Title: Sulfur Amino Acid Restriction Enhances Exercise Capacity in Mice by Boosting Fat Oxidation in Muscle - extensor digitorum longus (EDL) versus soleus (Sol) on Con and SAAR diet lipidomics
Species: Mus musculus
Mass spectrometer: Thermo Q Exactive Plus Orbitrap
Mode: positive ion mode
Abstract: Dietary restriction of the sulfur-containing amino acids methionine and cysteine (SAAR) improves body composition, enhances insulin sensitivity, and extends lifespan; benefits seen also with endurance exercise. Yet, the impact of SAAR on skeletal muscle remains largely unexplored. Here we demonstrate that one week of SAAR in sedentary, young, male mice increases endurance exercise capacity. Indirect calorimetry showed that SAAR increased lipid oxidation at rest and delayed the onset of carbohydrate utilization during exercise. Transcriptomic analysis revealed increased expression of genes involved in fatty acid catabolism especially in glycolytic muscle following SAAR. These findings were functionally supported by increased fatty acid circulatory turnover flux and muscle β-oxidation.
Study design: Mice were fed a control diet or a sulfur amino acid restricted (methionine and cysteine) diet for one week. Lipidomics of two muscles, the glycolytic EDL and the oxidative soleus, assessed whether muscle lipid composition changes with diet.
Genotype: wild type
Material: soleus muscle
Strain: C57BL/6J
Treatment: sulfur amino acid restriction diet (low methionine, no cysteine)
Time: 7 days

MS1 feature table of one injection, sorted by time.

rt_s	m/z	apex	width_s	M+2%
463	540.425	3.5e5	70	-
463	466.352	3.3e5	14	-
464	766.530	1.8e6	11	-
464	279.174	4.5e5	8	-
464	299.141	3.8e5	8	-
466	270.315	2.9e6	10	-
466	360.216	1.5e6	10	-
466	360.237	9.0e5	11	-
466	630.478	5.0e5	10	-
466	327.195	4.0e5	24	-
466	430.352	3.5e5	33	-
467	526.316	2.8e6	10	-
467	722.504	2.7e6	11	-
467	352.248	2.1e6	11	-
467	369.203	1.7e6	8	-
467	384.347	1.2e6	12	-
467	336.253	8.7e5	12	-
467	546.285	8.1e5	14	-
467	250.188	7.9e5	8	-
467	537.339	7.9e5	11	-
467	343.190	7.7e5	8	-
467	396.331	7.6e5	10	-
467	339.192	7.2e5	18	-
467	673.407	6.9e5	7	-
467	402.357	6.0e5	8	-
467	531.271	5.6e5	8	-
467	458.383	4.0e5	40	-
467	614.352	3.8e5	7	-
467	381.383	3.8e5	7	-
467	435.308	3.6e5	26	-
467	570.436	3.5e5	56	-
467	516.389	3.3e5	40	-
467	347.221	3.2e5	17	-
467	296.258	3.1e5	11	-
468	493.313	1.9e6	8	-
468	341.208	1.3e6	15	-
468	361.271	1.3e6	10	-
468	470.326	1.1e6	10	-
468	341.352	1.1e6	11	-
468	376.232	9.9e5	10	-
468	438.393	9.2e5	11	-
468	308.151	8.2e5	10	-
468	407.315	7.6e5	17	-
468	363.206	7.5e5	10	-
468	414.300	7.2e5	7	-
468	586.452	5.2e5	10	-
468	655.396	5.0e5	6	-
468	359.159	4.4e5	7	-
468	405.298	4.0e5	25	-
468	360.253	3.6e5	6	-
468	530.405	3.1e5	85	-
468	402.321	3.1e5	15	-
470	497.317	1.8e6	17	34
470	309.159	1.4e6	10	-
470	341.304	8.1e5	11	-
470	359.257	7.1e5	13	-
470	375.252	4.7e5	19	-
470	296.222	4.5e5	8	-
470	683.433	4.1e5	7	-
470	453.357	4.0e5	22	-
470	475.339	3.2e5	19	-
470	356.315	3.1e5	8	-
470	451.341	3.0e5	74	-
471	426.393	1.3e6	12	-
471	275.200	1.2e6	54	-
471	412.378	1.2e6	11	-
471	342.336	7.7e5	10	-
471	303.268	6.6e5	11	-
471	383.315	6.3e5	18	-
471	440.409	5.5e5	11	-
471	251.154	4.4e5	8	-
471	424.620	4.3e5	7	-
471	372.346	4.3e5	15	-
471	341.093	3.1e5	6	-
471	491.334	3.1e5	8	-
471	354.336	3.0e5	11	-
472	494.324	2.7e6	10	-
472	556.441	2.1e6	11	-
472	421.232	1.8e6	10	-
472	500.370	1.6e6	8	-
472	449.287	1.5e6	8	-
472	374.289	1.5e6	15	-
472	498.355	1.1e6	8	-
472	360.362	1.1e6	10	-
472	251.179	1.0e6	8	-
472	456.368	7.4e5	74	-
472	542.426	7.1e5	10	-
472	335.279	7.1e5	11	-
472	334.191	6.7e5	8	-
472	355.223	6.3e5	8	-
472	526.410	5.0e5	58	-
472	516.366	5.0e5	8	-
472	514.410	4.6e5	95	-
472	776.571	4.1e5	8	-
472	351.192	4.0e5	6	-
472	427.304	3.9e5	11	-
472	517.256	3.7e5	13	-
472	457.303	3.5e5	6	-
472	374.232	3.4e5	7	-
472	397.213	3.3e5	22	-
474	412.341	2.0e6	11	-
474	512.300	1.7e6	14	-
474	348.237	1.1e6	8	-
474	293.208	1.0e6	43	-
474	271.226	8.3e5	24	-
474	359.211	6.2e5	8	-
474	421.330	5.7e5	32	-
474	738.442	3.9e5	19	-
474	639.407	3.5e5	10	-
474	435.346	3.3e5	61	-
474	314.277	3.2e5	28	-
475	259.153	2.1e6	10	-
475	460.326	1.9e6	10	-
475	406.279	1.1e6	10	-
475	434.310	1.1e6	10	-
475	273.184	9.1e5	19	-
475	743.418	6.4e5	6	-
475	399.177	5.1e5	8	-
475	378.248	4.4e5	7	-
475	327.158	3.7e5	7	-
475	305.283	3.3e5	7	-
477	647.261	2.0e6	6	-
477	316.284	1.1e6	11	-
477	351.099	9.5e5	8	-
477	695.339	8.9e5	6	-
477	423.346	8.9e5	14	-
477	440.373	8.1e5	56	-
477	732.546	6.9e5	10	-
477	333.242	5.9e5	84	-
477	482.383	4.2e5	50	-
478	313.273	1.5e6	31	-
478	409.330	1.4e6	14	-
478	687.443	1.4e6	7	-
478	405.260	1.2e6	10	-
478	395.315	7.9e5	43	-
478	496.435	7.8e5	17	-
478	383.278	7.3e5	10	-
478	411.346	6.1e5	13	-
478	642.341	6.1e5	10	-
478	380.257	5.8e5	11	-
479	468.368	1.1e6	14	-
479	688.520	1.0e6	11	-
479	613.276	3.9e5	8	-
479	595.381	3.6e5	10	-
479	291.252	3.5e5	6	-
479	708.407	3.5e5	7	-
479	950.523	3.1e5	25	-
481	301.141	2.3e6	10	-
481	343.203	1.0e6	10	-
481	368.351	9.9e5	11	-
481	605.380	8.2e5	8	-
481	354.263	7.8e5	14	-
481	419.312	7.0e5	15	-
481	341.268	6.8e5	14	-
481	400.600	6.1e5	6	-
481	482.323	3.8e5	7	-
481	279.159	3.1e5	11	-
482	422.323	3.2e6	10	-
482	590.321	9.5e5	10	-
482	454.373	8.2e5	10	-
482	318.206	7.5e5	11	-
482	400.595	7.3e5	8	-
482	384.274	3.9e5	18	-
484	356.279	1.8e6	8	-
484	644.493	1.6e6	10	-
484	353.304	1.1e6	22	-
484	333.314	9.6e5	11	-
484	361.234	7.4e5	10	-
484	574.315	5.1e5	10	-
484	391.320	4.9e5	47	-
484	528.425	4.6e5	71	-
484	345.242	4.3e5	18	-
484	415.360	3.3e5	10	-
485	357.347	2.1e6	10	-
485	351.325	1.2e6	10	-
485	356.352	6.6e5	7	-
485	400.086	5.7e5	11	-
485	551.354	4.8e5	10	-
485	331.226	3.6e5	47	-
485	510.415	3.6e5	99	-
485	258.242	3.2e5	8	-
486	255.210	2.7e6	11	-
486	361.190	7.0e5	11	-
486	316.226	6.0e5	10	-
486	966.517	5.3e5	25	-
486	478.292	4.9e5	14	-
486	467.372	4.7e5	18	-
486	329.174	4.4e5	8	-
486	428.372	3.2e5	28	-
486	470.419	3.1e5	26	-
488	600.467	2.0e6	11	-
488	253.216	1.1e6	43	-
488	296.294	1.1e6	10	-
488	542.321	1.0e6	17	-
488	365.304	1.0e6	45	-
488	274.224	9.6e5	13	-
488	390.336	8.6e5	8	-
488	636.386	6.9e5	11	-
488	410.346	6.8e5	10	-
488	934.528	6.4e5	42	-
488	416.279	5.5e5	8	-
488	596.334	4.3e5	10	-
488	314.268	3.3e5	17	-
488	947.686	3.2e5	6	-
488	670.509	3.2e5	6	-
489	297.278	3.0e6	11	-
489	253.195	2.3e6	15	-
489	367.320	2.0e6	24	-
489	349.309	1.3e6	14	-
489	311.200	1.0e6	7	-
489	502.292	9.7e5	10	-
489	265.195	8.4e5	10	-
489	286.310	7.1e5	10	-
489	484.399	6.6e5	35	-
489	507.329	6.2e5	13	-
489	279.174	5.6e5	8	-
489	925.704	5.0e5	6	-
489	491.253	4.9e5	10	-
489	652.381	4.3e5	11	-
489	418.273	4.3e5	7	-
489	548.274	4.0e5	10	-
489	702.399	4.0e5	10	-
489	398.305	3.7e5	8	-
489	354.242	3.7e5	6	-
489	389.303	3.6e5	35	-
489	480.404	3.0e5	11	-
491	722.446	5.2e5	13	-
491	312.253	3.3e5	7	-
492	255.174	6.8e5	25	-
492	746.561	3.5e5	8	-
492	321.182	3.2e5	11	-
493	448.339	2.9e6	10	-
493	631.469	2.6e6	14	9
493	556.441	2.5e6	13	-
493	444.367	1.9e6	14	-
493	935.625	1.1e6	7	-
493	583.363	8.1e5	8	-
493	426.639	6.5e5	10	-
493	570.355	6.1e5	15	-
493	609.379	5.4e5	10	-
493	596.355	4.6e5	10	-
493	461.340	4.2e5	8	-
493	323.257	3.1e5	31	-
495	312.362	1.9e6	11	-
495	297.184	1.6e6	8	-
495	265.252	1.2e6	35	-
495	597.379	1.1e6	10	-
495	702.535	6.3e5	14	-
495	349.294	5.6e5	8	-
495	627.390	5.6e5	8	-
495	626.513	5.2e5	11	-
495	676.417	5.2e5	10	-
495	377.304	5.1e5	71	-
495	611.395	4.7e5	8	-
495	324.289	4.6e5	21	-
495	668.412	4.2e5	10	-
495	364.320	3.9e5	18	-
495	604.441	3.2e5	17	-
496	580.360	3.2e6	13	-
496	269.189	1.9e6	13	-
496	554.287	1.4e6	8	-
496	704.435	1.1e6	10	-
496	322.273	1.1e6	14	-
496	351.289	9.6e5	19	-
496	384.346	6.9e5	19	-
496	463.302	6.7e5	10	-
496	426.078	4.7e5	11	-
496	441.320	3.7e5	7	-
496	750.442	3.7e5	7	-
496	452.409	3.6e5	32	-
496	355.187	3.4e5	8	-
496	935.531	3.2e5	38	-
498	730.566	1.5e6	10	-
498	546.355	1.1e6	15	-
498	291.267	1.0e6	13	-
498	370.214	9.4e5	10	-
498	430.294	3.9e5	11	-
498	752.457	3.5e5	22	-
498	918.533	3.4e5	39	-
499	380.257	1.8e6	10	-
499	441.188	1.4e6	8	-
499	504.352	1.2e6	8	-
499	269.138	1.1e6	10	-
499	420.259	7.1e5	10	-
499	724.498	6.4e5	7	-
499	436.326	5.6e5	8	-
499	461.285	4.0e5	13	-
499	560.415	3.6e5	22	-
499	532.258	3.6e5	14	-
499	431.289	3.4e5	6	-
499	492.316	3.3e5	7	-
500	297.159	2.5e6	8	-
500	658.509	8.2e5	13	-
500	594.375	4.0e5	14	-
500	528.308	3.8e5	8	-
500	396.347	3.1e5	13	-
500	369.335	3.1e5	14	-
502	500.372	2.7e6	10	-
502	267.174	2.3e6	8	-
502	414.321	1.8e6	11	-
502	399.358	1.1e6	10	-
502	991.671	1.1e6	7	-
502	397.294	6.1e5	13	-
502	571.237	5.8e5	8	-
502	466.425	4.9e5	29	-
502	534.295	3.7e5	7	-
502	495.989	3.2e5	7	-
503	297.242	1.9e6	10	-
503	475.297	1.1e6	13	-
503	419.276	7.0e5	11	-
503	314.268	6.0e5	8	-
503	473.344	3.6e5	7	-
503	822.072	3.2e5	8	-
504	333.276	2.4e6	8	-
504	285.184	1.7e6	10	-
504	293.283	6.9e5	10	-
504	538.314	5.9e5	14	-
504	334.294	4.5e5	39	-
504	315.229	4.1e5	10	-
504	356.352	4.0e5	8	-
504	637.515	3.7e5	8	-
504	409.367	3.5e5	11	-
504	516.389	3.5e5	38	-
504	427.397	3.3e5	17	-
504	799.556	3.1e5	8	-
506	369.383	2.4e6	11	-
506	410.398	7.0e5	8	-
506	275.273	6.8e5	10	-
506	430.388	6.7e5	10	-
506	386.305	5.5e5	14	-
506	490.316	4.9e5	11	-
506	777.543	3.8e5	8	-
507	622.370	8.7e5	13	-
507	606.376	7.8e5	15	-
507	400.378	6.4e5	8	-
507	632.391	4.7e5	10	-
507	307.226	3.8e5	15	-
507	402.321	3.2e5	31	-
509	291.195	6.5e5	13	-
509	449.362	4.0e5	18	-
509	270.315	3.0e5	8	-
510	570.457	1.8e6	11	-
510	336.325	1.4e6	11	-
510	370.295	9.8e5	11	-
510	646.407	5.8e5	11	-
510	429.318	5.3e5	10	-
510	407.336	5.3e5	10	-
510	375.250	4.3e5	10	-
510	624.387	3.9e5	11	-
510	755.530	3.6e5	8	-
510	622.407	3.4e5	10	-
511	363.286	2.2e6	10	-
511	363.325	1.5e6	11	-
511	426.393	1.1e6	17	-
511	313.273	1.1e6	29	-
511	383.351	7.3e5	11	-
511	341.247	5.4e5	62	-
511	884.527	3.2e5	46	-
511	717.613	3.1e5	10	-
513	468.441	2.2e6	13	-
513	454.425	1.4e6	13	-
513	480.441	1.3e6	11	-
513	398.362	1.2e6	13	-
513	403.318	9.6e5	13	-
513	706.452	8.7e5	11	-
513	482.456	8.1e5	13	-
513	305.282	7.1e5	11	-
513	733.517	3.9e5	10	-
513	540.366	3.2e5	7	-
513	568.456	3.1e5	80	-
514	313.215	2.5e6	18	-
514	544.337	1.3e6	11	-
514	330.242	5.2e5	8	-
516	372.229	2.8e6	10	28
516	269.190	2.5e6	11	-
516	440.373	1.5e6	11	-
516	283.263	1.0e6	71	-
516	400.320	9.6e5	22	-
516	711.504	4.1e5	10	-
516	633.485	3.6e5	15	-
516	564.329	3.2e5	15	-
517	271.241	3.1e6	17	-
517	329.244	2.8e6	20	-
517	363.310	2.1e6	8	-
517	526.431	1.9e6	13	-
517	265.195	9.4e5	10	-
517	310.237	7.6e5	8	-
517	385.292	7.0e5	10	-
517	437.362	4.8e5	64	-
517	345.240	4.3e5	11	-
517	375.325	3.7e5	17	-
517	760.577	3.3e5	10	-
518	380.336	1.7e6	10	-
518	482.419	7.0e5	42	-
518	465.393	5.2e5	13	-
518	689.491	5.1e5	8	-
518	346.274	5.0e5	15	-
518	407.371	4.9e5	21	-
518	490.248	4.1e5	7	-
520	253.195	9.3e5	20	-
